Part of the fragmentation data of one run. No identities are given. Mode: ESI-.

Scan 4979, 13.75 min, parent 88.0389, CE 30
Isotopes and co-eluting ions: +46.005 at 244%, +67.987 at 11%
**50-100%** 88.0390
**0-10%** 59.0123	71.0122

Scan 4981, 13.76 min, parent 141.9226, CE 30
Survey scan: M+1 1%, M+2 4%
**50-100%** 99.9245
**10-50%** 109.9327	141.9227
**0-10%** 100.9246

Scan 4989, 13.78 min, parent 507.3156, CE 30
**50-100%** 461.0991	507.3188
**10-50%** 96.9587	283.2649	462.1000
**0-10%** 224.0694	281.2505	329.0012	347.0118	348.0156	479.1110

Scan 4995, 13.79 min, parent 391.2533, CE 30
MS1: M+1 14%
**50-100%** 255.2342	327.2363
**10-50%** 157.0491	198.8644	316.0327	370.6949	373.2289

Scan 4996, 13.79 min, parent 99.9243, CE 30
**50-100%** 99.9244
**0-10%** 57.0331	59.0123	71.0123	73.0280

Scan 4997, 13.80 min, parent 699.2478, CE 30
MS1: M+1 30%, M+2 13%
**50-100%** 152.9948	283.2650
**10-50%** 78.9575	116.9271	179.8914	180.8992	196.8942	279.2336	281.2492	388.9695	503.1877	520.1914
**0-10%** 96.9679	236.9266	284.2685	324.9438	419.2574	437.2689

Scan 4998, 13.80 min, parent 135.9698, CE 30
**50-100%** 93.0331	109.0030	135.9698
**10-50%** 92.0240	93.0443	99.9245
**0-10%** 65.0129	65.9970	80.9635	92.0489	94.0283	105.9587	107.0486	108.0442	109.9407

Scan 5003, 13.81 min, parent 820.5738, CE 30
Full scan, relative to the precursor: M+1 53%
**50-100%** 297.2442
**10-50%** 255.2334
**0-10%** 168.0422	256.2367	281.2491	298.2479	480.3105

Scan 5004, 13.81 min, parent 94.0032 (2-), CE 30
**50-100%** 65.0130	68.0128	76.9686	94.0030
**10-50%** 50.0020	65.9968	67.0285
**0-10%** 65.6928	66.0081	66.0333	83.2544	85.5512	103.3531	111.2161	118.2887	120.4390	148.2033	161.0043

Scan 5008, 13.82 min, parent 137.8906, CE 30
**50-100%** 109.0030	137.8907
**10-50%** 65.9969	93.0332	93.0446	94.0281	99.9244
**0-10%** 92.0125	94.0361	110.0063	110.0233	111.0073	111.0186	123.0311

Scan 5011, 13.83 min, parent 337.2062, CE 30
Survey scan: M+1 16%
**50-100%** 337.2062
**0-10%** 96.9588	130.1256	165.1619	299.3207

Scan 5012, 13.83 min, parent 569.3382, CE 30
**50-100%** 283.2650
**10-50%** 224.0693	284.2684	391.2353
**0-10%** 242.0802	392.2374	508.3422	509.3457

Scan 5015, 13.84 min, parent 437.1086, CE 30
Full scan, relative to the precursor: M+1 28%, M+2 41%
**50-100%** 152.9949	269.0345
**10-50%** 78.9576	140.0111	196.0378	239.2397	255.2341
**0-10%** 61.9868	82.0550	368.9570	419.0364

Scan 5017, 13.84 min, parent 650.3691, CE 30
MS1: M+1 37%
**50-100%** 255.2335
**10-50%** 83.0488	101.0230	127.0390	143.0701	224.0693	480.3107
**0-10%** 78.9575	152.9945	168.0422	175.1150	256.2368	281.2495	283.2654

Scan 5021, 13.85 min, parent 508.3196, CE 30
**50-100%** 96.9587	283.2649	462.1003	463.0978	508.3211
**10-50%** 61.9869	224.0690	461.0992
**0-10%** 284.2684	329.0031	330.9995	348.0127

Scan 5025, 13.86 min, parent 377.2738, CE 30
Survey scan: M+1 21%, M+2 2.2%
**50-100%** 149.0932	188.0610	293.0923	311.1937	313.2887

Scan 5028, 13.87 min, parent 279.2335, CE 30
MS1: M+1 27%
**50-100%** 279.2337
**10-50%** 113.0958
**0-10%** 59.0121	121.0279	148.8208	210.9158	232.9245	235.2058	261.2229

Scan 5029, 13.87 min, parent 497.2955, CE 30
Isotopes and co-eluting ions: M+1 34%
**50-100%** 497.2959
**10-50%** 96.9586
**0-10%** 120.9534	194.0696	247.8062	274.8821	461.1006	462.0977	470.5536

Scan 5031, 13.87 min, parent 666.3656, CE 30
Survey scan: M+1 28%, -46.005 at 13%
**50-100%** 255.2333
**10-50%** 99.0437	113.0594	122.9842	125.0231	139.0389	143.0703	157.0495	224.0691	466.3318	480.3109
**0-10%** 78.9572	97.0278	98.0361	152.9951	168.0425	256.2362

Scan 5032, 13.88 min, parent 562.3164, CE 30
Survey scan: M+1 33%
**50-100%** 82.9527	277.2183
**10-50%** 143.0707	152.9953	224.0701	383.1212	384.1227	385.1210
**0-10%** 115.0387	255.2347	278.2213	333.2831	502.2956

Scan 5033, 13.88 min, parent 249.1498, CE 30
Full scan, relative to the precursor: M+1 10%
**50-100%** 249.1505
**0-10%** 73.0280	93.1239	99.8781	101.9499	125.9280

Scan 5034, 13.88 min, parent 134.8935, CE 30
**50-100%** 134.8935
**0-10%** 90.0080	92.0239	99.9241	107.0349

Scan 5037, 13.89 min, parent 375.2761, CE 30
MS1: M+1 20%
**50-100%** 291.0918	359.1546
**10-50%** 61.9865	360.1577
**0-10%** 88.0388	193.8506	206.9801	221.1910	292.0949

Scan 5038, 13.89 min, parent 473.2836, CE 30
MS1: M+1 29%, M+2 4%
**50-100%** 473.2838
**0-10%** 473.1420	473.3960	473.4237

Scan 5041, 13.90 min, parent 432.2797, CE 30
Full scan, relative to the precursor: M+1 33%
**50-100%** 432.2768
**10-50%** 124.0061	166.0172
**0-10%** 152.9941	177.9016	178.9102	255.0172	269.0332

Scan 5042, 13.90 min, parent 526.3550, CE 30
**50-100%** 152.9948
**10-50%** 78.9576	153.9982	328.2372	438.2719	466.3315
**0-10%** 59.0124	61.9869	96.9587	154.9991	171.0056	214.0483	283.2426	284.2459	327.2339	329.2401	439.2745	467.3345

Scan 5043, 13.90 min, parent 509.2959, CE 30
**50-100%** 96.9588
**10-50%** 61.9868	98.9542	283.2649	463.0979
**0-10%** 284.2698	462.1018	464.0936

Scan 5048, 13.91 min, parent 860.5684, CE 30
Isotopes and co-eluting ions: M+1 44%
**50-100%** 283.2662	291.1977	309.2083
**10-50%** 168.0423	209.1182	327.2337	490.3325
**0-10%** 78.9576	155.1066	171.1019	193.1224	224.0694	247.2069	281.2482	284.2689	292.2006	310.2112	508.3453

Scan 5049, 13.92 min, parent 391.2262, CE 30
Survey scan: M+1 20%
**50-100%** 255.2334
**10-50%** 152.9949
**0-10%** 117.9719	256.2368

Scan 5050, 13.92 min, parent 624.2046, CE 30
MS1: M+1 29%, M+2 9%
**50-100%** 152.9948	196.8945
**10-50%** 78.9576	101.0231	115.9195	141.9590	179.8916	180.8992	235.9180	255.2334	279.9687
**0-10%** 101.0590	114.9478	116.9270	150.9800	205.9310	236.9253	277.9548

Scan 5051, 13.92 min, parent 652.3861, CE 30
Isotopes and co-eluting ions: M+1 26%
**50-100%** 109.0646	153.0550	283.2651	388.9686
**10-50%** 78.9574	100.0392	101.0230	129.0543	140.0100	145.0495	171.0660	196.0373	284.2692	480.3098	503.0533
**0-10%** 59.0120	255.2337	256.2364

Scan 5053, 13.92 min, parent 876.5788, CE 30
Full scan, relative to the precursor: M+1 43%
**50-100%** 473.2838	474.2873
**10-50%** 281.2496	327.2334
**0-10%** 116.9274	279.2332	283.2390	283.2662	303.2345	325.2412	475.2909

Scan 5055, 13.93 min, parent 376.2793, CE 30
**50-100%** 51.0470	61.9867	127.1706	291.0934

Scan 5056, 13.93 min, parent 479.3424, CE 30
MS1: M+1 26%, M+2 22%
**50-100%** 283.2650
**0-10%** 479.3431

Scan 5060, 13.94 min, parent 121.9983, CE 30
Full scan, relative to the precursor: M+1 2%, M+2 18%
**50-100%** 65.9970	94.0285
**10-50%** 94.9792	95.0125	121.9986
**0-10%** 66.0335	67.0003	93.0335

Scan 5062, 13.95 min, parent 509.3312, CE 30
**50-100%** 509.3380
**10-50%** 61.9868	96.9587	283.2649	284.2696	463.0987
**0-10%** 73.0276	224.0689	349.0098	462.1000	464.0950	481.1092

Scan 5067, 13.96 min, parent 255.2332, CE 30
**50-100%** 255.2334
**0-10%** 59.0122	119.0488	181.0708

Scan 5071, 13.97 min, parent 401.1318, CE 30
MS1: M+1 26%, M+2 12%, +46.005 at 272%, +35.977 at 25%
**50-100%** 269.0345
**10-50%** 270.0350
**0-10%** 251.0234	287.0451

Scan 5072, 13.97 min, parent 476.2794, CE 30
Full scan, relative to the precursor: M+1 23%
**50-100%** 279.2336
**0-10%** 280.2370

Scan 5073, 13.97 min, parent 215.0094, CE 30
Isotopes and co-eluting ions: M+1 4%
**50-100%** 215.0097
**0-10%** 59.0122	81.8791	197.8563

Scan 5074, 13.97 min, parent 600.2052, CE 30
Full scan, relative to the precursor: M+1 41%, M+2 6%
**50-100%** 152.9948
**10-50%** 78.9575	141.9591	179.8915	196.8943	235.9184	279.9690	283.2646	303.2336
**0-10%** 114.9478	115.9192	116.9272	140.0106	171.0054	180.8992	205.9313	222.9341	236.9259

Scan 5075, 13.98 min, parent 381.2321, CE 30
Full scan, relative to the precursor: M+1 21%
**50-100%** 381.2328
**0-10%** 96.9586	116.0699	334.2328	335.2302

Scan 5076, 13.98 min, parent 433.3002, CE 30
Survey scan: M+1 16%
**50-100%** 433.3004
**0-10%** 96.9588	107.8976	124.0064	148.0428	178.9103	202.1841	255.0191	269.0339	302.9818

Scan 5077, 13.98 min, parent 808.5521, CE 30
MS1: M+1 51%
**50-100%** 152.9948	283.2657	303.2335
**10-50%** 78.9576	255.2335	281.2498	293.2130	301.2194	327.2346
**0-10%** 96.9678	256.2372	259.2438	284.2679	304.2375	329.2491	417.2407	438.2984	629.5221

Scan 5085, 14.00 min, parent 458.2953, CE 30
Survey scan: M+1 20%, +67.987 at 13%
**50-100%** 458.2963
**10-50%** 124.0061
**0-10%** 50.9229	117.8652	132.9042	148.0427	228.8187	337.2148	393.2336	394.2360	402.2606	411.2469	412.2449	415.1909

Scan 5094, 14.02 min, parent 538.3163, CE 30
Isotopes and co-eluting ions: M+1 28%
**50-100%** 92.6743
**10-50%** 50.1059	52.7435	56.9915	66.3144	76.6007	78.3757	80.7883	92.6691	246.6431

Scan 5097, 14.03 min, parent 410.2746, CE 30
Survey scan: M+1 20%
**50-100%** 57.0393	119.0770	195.0876	303.2057

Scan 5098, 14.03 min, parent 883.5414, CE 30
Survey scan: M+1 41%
**50-100%** 135.0875	149.8535	219.2519	255.1899	304.8651	347.3502	423.9405	653.5308

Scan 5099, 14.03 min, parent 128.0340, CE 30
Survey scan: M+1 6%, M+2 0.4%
**50-100%** 55.0436	55.1770	55.4573	70.8706	74.5959	82.4133	82.9060	92.6727	97.8476	126.5195

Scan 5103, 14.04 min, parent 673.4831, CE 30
**50-100%** 147.1228	244.9810	393.1454	396.3964	481.8501	547.9170

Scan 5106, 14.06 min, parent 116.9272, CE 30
**50-100%** 58.0921	73.2403	85.6974	88.5672	100.9027

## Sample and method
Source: Mus musculus
Mass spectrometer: Thermo Q Exactive Orbitrap
Sample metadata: treatment: sham surgery; material: kidney; time: day 21 after surgery; method: negative mode; strain: C57BL/6
Title: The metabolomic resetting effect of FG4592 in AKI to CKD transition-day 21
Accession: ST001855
